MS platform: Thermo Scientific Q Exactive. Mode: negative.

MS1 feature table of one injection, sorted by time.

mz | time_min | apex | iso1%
239.039 | 15.36 | 9.2e4 | -
140.989 | 15.36 | 5.8e4 | -
101.010 | 15.36 | 5.3e4 | -
474.940 | 15.36 | 4.7e4 | 27
119.947 | 15.36 | 3.9e4 | -
134.025 | 15.36 | 3.6e4 | -
173.957 | 15.36 | 3.6e4 | -
76.970 | 15.37 | 1.6e5 | -
104.035 | 15.37 | 1.3e5 | -
185.154 | 15.37 | 4.1e4 | -
196.025 | 15.37 | 4.0e4 | -
160.892 | 15.37 | 3.8e4 | -
148.906 | 15.37 | 3.7e4 | -
115.040 | 15.38 | 2.3e5 | -
160.935 | 15.38 | 1.2e5 | -
135.971 | 15.38 | 9.0e4 | -
237.952 | 15.38 | 4.0e4 | -
236.952 | 15.39 | 2.6e5 | -
115.920 | 15.39 | 1.0e5 | -
195.905 | 15.39 | 8.8e4 | -
118.927 | 15.39 | 7.5e4 | -
132.923 | 15.39 | 6.6e4 | -
313.171 | 15.39 | 6.4e4 | -
143.071 | 15.39 | 5.3e4 | -
254.961 | 15.39 | 4.7e4 | -
130.060 | 15.39 | 4.3e4 | -
82.003 | 15.39 | 4.2e4 | -
117.928 | 15.40 | 2.6e5 | 5
99.926 | 15.40 | 1.5e5 | -
140.998 | 15.40 | 1.3e5 | -
96.976 | 15.40 | 1.2e5 | -
159.939 | 15.40 | 1.0e5 | -
180.932 | 15.40 | 4.8e4 | -
205.867 | 15.40 | 3.7e4 | -
150.921 | 15.40 | 3.7e4 | -
140.965 | 15.41 | 1.0e5 | -
203.869 | 15.41 | 4.7e4 | -
145.050 | 15.41 | 3.6e4 | -
141.036 | 15.42 | 1.7e5 | -
106.041 | 15.42 | 6.8e4 | -
392.938 | 15.42 | 5.1e4 | -
198.965 | 15.42 | 4.4e4 | -
130.060 | 15.42 | 4.3e4 | -
270.942 | 15.43 | 1.9e5 | -
141.966 | 15.43 | 1.1e5 | -
99.038 | 15.43 | 8.4e4 | -
98.975 | 15.43 | 7.4e4 | -
196.073 | 15.43 | 4.7e4 | -
164.978 | 15.43 | 3.7e4 | -
162.960 | 15.44 | 1.2e5 | -
188.939 | 15.44 | 7.2e4 | -
182.988 | 15.44 | 4.2e4 | -
103.022 | 15.44 | 4.1e4 | -
125.899 | 15.46 | 4.0e5 | -
127.897 | 15.46 | 2.0e5 | -
283.264 | 15.46 | 8.8e4 | 22
99.037 | 15.46 | 8.2e4 | -
171.957 | 15.46 | 5.7e4 | -
85.999 | 15.48 | 2.0e5 | -
134.973 | 15.48 | 5.8e4 | -
157.994 | 15.48 | 5.1e4 | -
100.985 | 15.49 | 1.5e5 | -
256.995 | 15.49 | 6.5e4 | -
156.998 | 15.50 | 9.7e4 | -
255.233 | 15.51 | 1.9e5 | -
141.004 | 15.51 | 1.5e5 | -
144.975 | 15.51 | 9.5e4 | -
98.975 | 15.53 | 7.1e4 | -
219.175 | 15.54 | 4.0e4 | -
77.015 | 15.54 | 3.9e4 | -
131.090 | 15.55 | 5.2e4 | -
115.040 | 15.56 | 2.2e5 | -
85.999 | 15.56 | 2.1e5 | -
222.914 | 15.56 | 6.5e4 | -
310.935 | 15.58 | 8.4e4 | -
186.103 | 15.59 | 1.1e5 | 14
126.951 | 15.59 | 3.6e4 | -
127.897 | 15.60 | 2.1e5 | -
118.051 | 15.60 | 1.2e5 | -
104.035 | 15.60 | 1.0e5 | -
248.973 | 15.61 | 6.1e4 | -
376.906 | 15.62 | 4.8e4 | -
188.905 | 15.63 | 7.8e4 | -
77.015 | 15.64 | 3.6e4 | -
115.040 | 15.65 | 2.0e5 | -
155.065 | 15.65 | 6.6e4 | -
99.037 | 15.65 | 5.3e4 | -
141.029 | 15.66 | 1.1e5 | -
115.939 | 15.66 | 6.1e4 | -
116.973 | 15.67 | 8.9e4 | -
228.931 | 15.68 | 7.7e4 | -
145.970 | 15.69 | 7.1e4 | -
140.998 | 15.69 | 7.1e4 | -
400.867 | 15.69 | 3.9e4 | -
334.896 | 15.70 | 4.2e4 | -
116.973 | 15.73 | 6.3e4 | -
77.015 | 15.73 | 3.8e4 | -
76.970 | 15.76 | 1.6e5 | -
155.065 | 15.78 | 6.1e4 | -
294.903 | 15.78 | 5.1e4 | -
77.015 | 15.80 | 3.6e4 | -
141.004 | 15.84 | 8.1e4 | -
147.022 | 15.84 | 6.3e4 | -
77.015 | 15.85 | 4.1e4 | -
104.035 | 15.86 | 8.3e4 | -
147.023 | 15.87 | 5.7e4 | -
211.882 | 15.88 | 7.3e4 | -
146.909 | 15.90 | 5.6e4 | -
365.051 | 15.91 | 7.3e4 | -
271.998 | 15.92 | 7.5e4 | -
155.065 | 15.92 | 6.1e4 | -
77.015 | 15.93 | 3.9e4 | -
270.003 | 15.94 | 2.0e5 | -
141.036 | 15.97 | 3.6e4 | -
147.022 | 16.01 | 6.2e4 | -
140.964 | 16.05 | 3.6e5 | 5
155.065 | 16.08 | 5.9e4 | -
77.015 | 16.08 | 5.3e4 | -
147.022 | 16.09 | 5.9e4 | -
140.963 | 16.10 | 3.8e5 | -
96.960 | 16.10 | 6.6e4 | -
217.835 | 16.11 | 1.4e5 | -
140.964 | 16.14 | 3.0e5 | -
135.895 | 16.14 | 4.8e4 | -
141.070 | 16.15 | 3.4e5 | -
147.022 | 16.15 | 5.7e4 | -
272.883 | 16.16 | 9.4e4 | -
192.911 | 16.17 | 4.3e4 | -
141.070 | 16.19 | 3.1e5 | -
136.892 | 16.19 | 1.4e5 | -
195.905 | 16.19 | 1.2e5 | -
237.953 | 16.19 | 4.4e4 | -
314.930 | 16.19 | 4.0e4 | -
236.953 | 16.20 | 3.2e5 | -
215.837 | 16.20 | 3.0e5 | -
313.931 | 16.20 | 7.6e4 | -
104.035 | 16.20 | 7.0e4 | -
155.065 | 16.21 | 5.4e4 | -
98.972 | 16.22 | 1.2e5 | -
140.963 | 16.23 | 2.9e5 | -
278.000 | 16.24 | 3.0e5 | -
239.016 | 16.25 | 3.9e5 | -
147.023 | 16.27 | 3.7e4 | -
140.964 | 16.28 | 2.5e5 | -
141.070 | 16.31 | 2.4e5 | -
125.900 | 16.36 | 3.3e5 | -
239.039 | 16.37 | 1.5e5 | -
140.964 | 16.40 | 1.4e5 | -
155.065 | 16.40 | 7.2e4 | -
104.035 | 16.40 | 6.8e4 | -
121.014 | 16.52 | 4.1e4 | -
141.070 | 16.58 | 1.5e5 | -
156.998 | 16.59 | 9.4e4 | -
154.940 | 16.66 | 4.2e4 | -
141.070 | 16.70 | 1.5e5 | -
140.964 | 16.71 | 1.5e5 | -
104.035 | 16.71 | 4.7e4 | -
211.882 | 16.75 | 4.5e4 | -
147.023 | 16.76 | 4.4e4 | -
282.957 | 16.76 | 3.8e4 | -
141.069 | 16.78 | 1.0e5 | -
146.909 | 16.79 | 5.7e4 | -
104.035 | 16.79 | 4.5e4 | -
260.975 | 16.79 | 3.7e4 | -
104.035 | 16.84 | 4.3e4 | -
154.940 | 16.84 | 4.3e4 | -
146.909 | 16.90 | 3.9e4 | -
140.964 | 16.91 | 1.2e5 | -
154.940 | 16.91 | 4.6e4 | -
94.951 | 16.91 | 3.6e4 | -
155.063 | 16.98 | 4.8e4 | -
147.022 | 16.98 | 4.4e4 | -
95.010 | 16.98 | 3.7e4 | -
104.035 | 17.02 | 3.6e4 | -
173.957 | 17.07 | 5.5e4 | -
77.015 | 17.12 | 4.6e4 | -
147.022 | 17.13 | 3.8e4 | -
141.070 | 17.15 | 1.1e5 | -
146.908 | 17.15 | 4.7e4 | -
141.070 | 17.16 | 1.0e5 | -
147.023 | 17.16 | 4.1e4 | -
94.951 | 17.20 | 4.0e4 | -
173.957 | 17.23 | 6.4e4 | -
76.970 | 17.24 | 1.8e5 | -
232.924 | 17.24 | 4.0e4 | -
140.963 | 17.26 | 1.1e5 | -
258.082 | 17.27 | 7.1e4 | -
154.940 | 17.27 | 5.3e4 | -
145.042 | 17.28 | 7.4e4 | -
173.957 | 17.28 | 6.6e4 | -
255.107 | 17.30 | 2.2e5 | -
77.015 | 17.30 | 4.2e4 | -
145.042 | 17.31 | 1.1e5 | -
76.970 | 17.32 | 1.9e5 | -
173.031 | 17.34 | 9.4e4 | -
131.035 | 17.34 | 5.8e4 | -
173.177 | 17.36 | 8.6e4 | -
173.957 | 17.36 | 6.0e4 | -
95.010 | 17.36 | 3.7e4 | -
147.023 | 17.36 | 3.6e4 | -
156.077 | 17.37 | 1.8e5 | -
140.964 | 17.37 | 8.8e4 | -
195.086 | 17.38 | 6.3e4 | -
77.015 | 17.38 | 4.3e4 | -
227.101 | 17.39 | 2.4e5 | -
341.191 | 17.40 | 5.0e4 | -
369.198 | 17.40 | 4.3e4 | -
217.057 | 17.41 | 8.7e4 | -
155.065 | 17.41 | 6.6e4 | -
293.063 | 17.41 | 5.5e4 | -
104.035 | 17.41 | 4.1e4 | -
248.072 | 17.41 | 3.6e4 | -
174.101 | 17.42 | 1.1e5 | -
347.216 | 17.42 | 3.7e4 | -
147.102 | 17.43 | 5.3e4 | -
185.090 | 17.43 | 3.8e4 | -
196.994 | 17.45 | 2.4e5 | 4
145.153 | 17.46 | 1.8e5 | 7
141.070 | 17.46 | 9.3e4 | -
173.176 | 17.46 | 9.2e4 | -
230.075 | 17.47 | 9.2e4 | -
146.095 | 17.48 | 9.9e4 | -
241.086 | 17.49 | 1.1e5 | -
319.063 | 17.50 | 7.1e4 | -
236.100 | 17.51 | 5.9e4 | -
299.095 | 17.51 | 4.0e4 | -
173.957 | 17.52 | 5.9e4 | -
94.951 | 17.52 | 3.8e4 | -
131.035 | 17.53 | 6.4e4 | -
132.086 | 17.54 | 1.1e5 | -
398.123 | 17.54 | 4.1e4 | -
145.154 | 17.56 | 1.7e5 | -
141.071 | 17.56 | 8.4e4 | -
271.081 | 17.56 | 5.6e4 | -
95.010 | 17.57 | 3.8e4 | -
145.042 | 17.59 | 1.6e5 | -
76.970 | 17.63 | 1.9e5 | -
320.047 | 17.63 | 1.6e5 | -
145.043 | 17.64 | 1.3e5 | -
77.015 | 17.64 | 5.2e4 | -
173.957 | 17.67 | 5.9e4 | -
173.957 | 17.70 | 5.9e4 | -
145.153 | 17.72 | 1.2e5 | -
265.057 | 17.72 | 6.3e4 | -
155.062 | 17.72 | 5.1e4 | -
145.042 | 17.76 | 1.3e5 | -
140.963 | 17.76 | 8.3e4 | -
173.957 | 17.76 | 5.9e4 | -
154.940 | 17.76 | 5.2e4 | -
140.964 | 17.79 | 7.1e4 | -
77.015 | 17.81 | 4.9e4 | -
76.970 | 17.82 | 1.7e5 | -
145.042 | 17.83 | 9.3e4 | -
279.000 | 17.84 | 6.2e4 | -
141.070 | 17.85 | 7.6e4 | -
173.957 | 17.86 | 5.0e4 | -
145.042 | 17.89 | 7.9e4 | -
355.978 | 17.92 | 9.0e4 | -
173.957 | 17.92 | 5.9e4 | -
141.071 | 17.95 | 6.6e4 | -
279.997 | 17.95 | 4.8e4 | -
97.000 | 17.95 | 4.7e4 | -
77.015 | 17.99 | 4.1e4 | -
187.128 | 18.00 | 3.6e4 | -
97.000 | 18.05 | 5.5e4 | -
145.042 | 18.08 | 6.4e4 | -
96.939 | 18.10 | 5.8e4 | -
77.015 | 18.11 | 4.9e4 | -
145.154 | 18.12 | 5.3e4 | -
141.070 | 18.14 | 6.3e4 | -
173.957 | 18.14 | 4.8e4 | -
145.042 | 18.16 | 5.4e4 | -
140.964 | 18.18 | 6.3e4 | -
247.990 | 18.26 | 2.4e5 | -
141.070 | 18.27 | 6.1e4 | -
173.957 | 18.27 | 3.7e4 | 20
96.939 | 18.31 | 7.7e4 | -
97.000 | 18.31 | 6.5e4 | -
141.069 | 18.32 | 4.5e4 | -
315.927 | 18.35 | 5.3e4 | -
237.950 | 18.40 | 1.2e5 | -
140.964 | 18.40 | 5.6e4 | -
154.940 | 18.40 | 4.9e4 | -
145.042 | 18.40 | 3.8e4 | -
237.957 | 18.40 | 3.6e4 | -
391.908 | 18.41 | 4.1e4 | -
155.062 | 18.42 | 4.3e4 | -
97.000 | 18.44 | 9.1e4 | -
155.063 | 18.47 | 4.7e4 | -
141.071 | 18.49 | 5.1e4 | -
96.961 | 18.51 | 3.7e4 | -
96.939 | 18.55 | 9.3e4 | -
140.964 | 18.56 | 5.3e4 | -
154.940 | 18.58 | 4.9e4 | -
77.015 | 18.59 | 4.1e4 | -
140.963 | 18.63 | 4.8e4 | -
96.960 | 18.65 | 3.6e4 | -
141.070 | 18.69 | 5.0e4 | -
155.063 | 18.69 | 4.6e4 | -
96.939 | 18.71 | 9.1e4 | -
154.939 | 18.71 | 4.6e4 | -
76.970 | 18.76 | 1.5e5 | -
96.960 | 18.81 | 5.0e4 | -
97.000 | 18.82 | 9.6e4 | -
96.939 | 18.83 | 7.9e4 | -
76.970 | 18.86 | 1.4e5 | -
